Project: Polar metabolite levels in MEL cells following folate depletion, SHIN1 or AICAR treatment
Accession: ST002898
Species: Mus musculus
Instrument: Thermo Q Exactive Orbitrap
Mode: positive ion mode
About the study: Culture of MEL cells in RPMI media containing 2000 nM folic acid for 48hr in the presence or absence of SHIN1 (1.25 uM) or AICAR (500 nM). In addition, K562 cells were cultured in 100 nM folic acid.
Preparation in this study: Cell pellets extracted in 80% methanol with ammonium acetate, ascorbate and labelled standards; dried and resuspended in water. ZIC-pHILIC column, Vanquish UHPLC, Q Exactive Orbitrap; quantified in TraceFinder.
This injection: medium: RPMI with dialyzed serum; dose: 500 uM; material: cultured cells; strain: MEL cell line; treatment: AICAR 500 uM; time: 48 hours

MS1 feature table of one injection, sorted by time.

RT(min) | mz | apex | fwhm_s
10.14 | 339.042 | 4.4e5 | 11
10.14 | 491.033 | 4.3e5 | 14
10.14 | 192.068 | 3.7e5 | 9
10.14 | 450.006 | 3.4e5 | 12
10.14 | 338.902 | 2.8e5 | 10
10.14 | 468.017 | 2.8e5 | 15
10.14 | 418.049 | 2.7e5 | 13
10.14 | 310.113 | 2.7e5 | 13
10.14 | 304.033 | 2.5e5 | 11
10.16 | 277.151 | 8.1e5 | 13
10.16 | 402.066 | 5.5e5 | 11
10.18 | 127.061 | 2.3e6 | 14
10.18 | 97.029 | 1.8e6 | 14
10.18 | 766.100 | 1.0e6 | 11
10.18 | 166.079 | 9.2e5 | 18
10.18 | 166.077 | 8.3e5 | 16
10.18 | 128.046 | 8.1e5 | 11
10.18 | 75.236 | 4.5e5 | 9
10.18 | 166.081 | 4.4e5 | 11
10.18 | 97.027 | 3.4e5 | 14
10.18 | 348.070 | 3.2e5 | 11
10.18 | 284.053 | 3.1e5 | 17
10.18 | 377.026 | 2.6e5 | 16
10.18 | 75.235 | 2.5e5 | 9
10.18 | 84.767 | 2.5e5 | 14
10.20 | 417.048 | 2.1e6 | 13
10.20 | 340.054 | 1.1e6 | 9
10.22 | 504.134 | 1.5e6 | 11
10.22 | 256.095 | 6.0e5 | 25
10.22 | 245.061 | 5.2e5 | 11
10.22 | 167.068 | 4.9e5 | 18
10.22 | 443.044 | 3.5e5 | 15
10.22 | 249.064 | 3.0e5 | 16
10.22 | 574.145 | 2.7e5 | 11
10.22 | 512.120 | 2.6e5 | 14
10.22 | 378.072 | 2.5e5 | 11
10.24 | 428.179 | 5.1e5 | 15
10.24 | 377.159 | 2.6e5 | 11
10.26 | 259.092 | 1.6e6 | 11
10.26 | 946.151 | 6.5e5 | 11
10.26 | 773.152 | 3.7e5 | 9
10.26 | 215.016 | 3.5e5 | 9
10.26 | 396.108 | 3.5e5 | 10
10.26 | 184.091 | 3.3e5 | 14
10.26 | 210.061 | 3.2e5 | 7
10.27 | 405.010 | 4.9e5 | 13
10.29 | 138.055 | 1.4e6 | 14
10.29 | 112.051 | 8.3e5 | 18
10.29 | 422.036 | 6.6e5 | 11
10.29 | 625.116 | 5.8e5 | 16
10.29 | 144.066 | 4.5e5 | 21
10.29 | 261.570 | 4.3e5 | 9
10.33 | 274.092 | 9.3e5 | 11
10.33 | 630.072 | 7.1e5 | 14
10.33 | 292.103 | 6.1e5 | 11
10.33 | 164.128 | 3.3e5 | 57
10.33 | 332.156 | 2.9e5 | 11
10.33 | 184.057 | 2.8e5 | 7
10.33 | 126.055 | 2.7e5 | 18
10.35 | 260.053 | 1.5e6 | 9
10.37 | 340.028 | 1.1e6 | 24
10.37 | 184.066 | 8.2e5 | 21
10.37 | 233.066 | 4.5e5 | 12
10.37 | 215.067 | 4.4e5 | 14
10.37 | 231.061 | 3.8e5 | 12
10.37 | 236.077 | 3.7e5 | 11
10.37 | 205.046 | 3.0e5 | 14
10.41 | 191.067 | 2.1e6 | 16
10.41 | 276.119 | 1.3e6 | 15
10.41 | 365.105 | 4.5e5 | 12
10.41 | 201.051 | 4.4e5 | 16
10.45 | 146.165 | 2.0e6 | 21
10.45 | 257.234 | 2.0e6 | 31
10.45 | 177.051 | 1.5e6 | 16
10.45 | 213.048 | 7.3e5 | 12
10.45 | 235.093 | 6.6e5 | 23
10.45 | 279.159 | 4.5e5 | 216
10.45 | 216.051 | 4.4e5 | 16
10.45 | 442.186 | 2.5e5 | 12
10.49 | 156.077 | 1.5e6 | 28
10.49 | 868.139 | 6.7e5 | 14
10.49 | 155.045 | 5.6e5 | 16
10.49 | 127.050 | 4.5e5 | 34
10.49 | 113.071 | 4.4e5 | 87
10.49 | 165.088 | 4.1e5 | 28
10.49 | 266.098 | 3.8e5 | 18
10.49 | 330.073 | 3.6e5 | 18
10.49 | 129.066 | 3.4e5 | 66
10.49 | 263.013 | 3.2e5 | 10
10.49 | 271.027 | 2.9e5 | 9
10.49 | 207.098 | 2.9e5 | 28
10.49 | 280.092 | 2.6e5 | 6
10.49 | 251.041 | 2.4e5 | 9
10.52 | 234.077 | 8.2e5 | 25
10.52 | 187.071 | 5.5e5 | 14
10.52 | 492.009 | 5.1e5 | 14
10.52 | 292.114 | 4.5e5 | 15
10.52 | 455.127 | 3.8e5 | 12
10.52 | 232.141 | 3.3e5 | 16
10.52 | 411.067 | 3.1e5 | 13
10.52 | 221.113 | 2.5e5 | 30
10.52 | 233.161 | 2.5e5 | 12
10.54 | 349.055 | 2.2e6 | 12
10.54 | 371.036 | 3.1e5 | 12
10.56 | 137.046 | 7.8e5 | 14
10.56 | 164.067 | 3.0e5 | 37
10.56 | 227.067 | 3.0e5 | 18
10.56 | 193.082 | 2.8e5 | 21
10.60 | 245.077 | 1.2e6 | 16
10.60 | 142.027 | 1.0e6 | 16
10.60 | 258.237 | 2.6e5 | 26
10.60 | 169.134 | 2.5e5 | 64
10.64 | 221.077 | 1.1e6 | 14
10.64 | 204.050 | 3.0e5 | 30
10.64 | 186.040 | 2.8e5 | 57
10.68 | 132.066 | 1.6e6 | 53
10.68 | 296.098 | 1.6e6 | 10
10.68 | 398.044 | 5.9e5 | 10
10.68 | 133.061 | 4.7e5 | 30
10.68 | 222.983 | 3.3e5 | 21
10.68 | 361.592 | 3.0e5 | 11
10.68 | 319.161 | 2.7e5 | 14
10.70 | 302.087 | 3.9e5 | 27
10.72 | 149.056 | 1.9e6 | 30
10.72 | 309.095 | 1.4e6 | 53
10.72 | 243.027 | 6.5e5 | 23
10.72 | 248.088 | 6.4e5 | 14
10.72 | 257.077 | 5.9e5 | 13
10.72 | 265.103 | 5.3e5 | 56
10.72 | 310.087 | 5.2e5 | 47
10.72 | 128.034 | 4.9e5 | 23
10.72 | 143.045 | 4.0e5 | 23
10.72 | 150.998 | 4.0e5 | 21
10.72 | 268.104 | 3.6e5 | 25
10.72 | 174.040 | 3.3e5 | 46
10.72 | 319.125 | 2.9e5 | 9
10.72 | 220.082 | 2.7e5 | 21
10.72 | 207.062 | 2.5e5 | 23
10.72 | 307.077 | 2.5e5 | 13
10.72 | 390.145 | 2.5e5 | 17
10.73 | 344.119 | 6.3e5 | 10
10.73 | 329.062 | 5.3e5 | 14
10.73 | 283.019 | 3.7e5 | 13
10.75 | 335.074 | 1.3e6 | 11
10.75 | 187.035 | 1.2e6 | 21
10.75 | 201.001 | 8.0e5 | 18
10.75 | 231.061 | 7.0e5 | 11
10.75 | 349.074 | 4.2e5 | 21
10.75 | 292.103 | 3.7e5 | 24
10.75 | 169.025 | 3.0e5 | 21
10.75 | 236.077 | 2.8e5 | 23
10.75 | 332.109 | 2.7e5 | 11
10.75 | 244.045 | 2.7e5 | 16
10.75 | 223.075 | 2.5e5 | 14
10.75 | 131.045 | 2.4e5 | 30
10.79 | 760.585 | 3.1e5 | 64
10.79 | 365.120 | 2.9e5 | 31
10.79 | 176.962 | 2.5e5 | 18
10.83 | 413.104 | 1.4e6 | 13
10.83 | 305.098 | 7.4e5 | 51
10.83 | 294.082 | 7.0e5 | 25
10.83 | 244.079 | 4.1e5 | 11
10.83 | 616.166 | 4.1e5 | 21
10.83 | 266.087 | 3.8e5 | 22
10.83 | 254.087 | 3.3e5 | 17
10.83 | 86.060 | 3.0e5 | 165
10.83 | 172.116 | 2.7e5 | 192
10.85 | 418.060 | 7.2e5 | 11
10.87 | 210.076 | 1.6e6 | 14
10.87 | 196.046 | 9.0e5 | 25
10.87 | 190.108 | 7.4e5 | 218
10.89 | 285.072 | 7.9e5 | 18
10.91 | 198.098 | 9.3e5 | 11
10.91 | 345.043 | 4.6e5 | 11
10.91 | 447.068 | 4.4e5 | 9
10.91 | 359.072 | 3.6e5 | 21
10.91 | 172.024 | 3.0e5 | 23
10.93 | 262.139 | 2.7e5 | 10
10.94 | 239.139 | 2.0e6 | 182
10.94 | 104.071 | 1.9e6 | 62
10.94 | 273.037 | 9.1e5 | 16
10.94 | 252.993 | 5.4e5 | 8
10.94 | 274.056 | 5.0e5 | 15
10.94 | 184.082 | 4.0e5 | 9
10.94 | 219.006 | 3.0e5 | 11
10.94 | 854.123 | 2.7e5 | 11
10.94 | 299.087 | 2.7e5 | 13
10.94 | 330.093 | 2.5e5 | 15
10.98 | 205.082 | 9.8e5 | 16
10.98 | 228.051 | 5.8e5 | 14
10.98 | 320.098 | 5.7e5 | 35
10.98 | 203.066 | 5.4e5 | 39
10.98 | 380.112 | 4.9e5 | 11
10.98 | 243.061 | 4.9e5 | 14
10.98 | 200.056 | 4.8e5 | 34
10.98 | 336.104 | 4.4e5 | 14
10.98 | 617.949 | 4.4e5 | 27
10.98 | 321.093 | 4.3e5 | 32
10.98 | 131.053 | 3.4e5 | 39
10.98 | 319.077 | 3.4e5 | 15
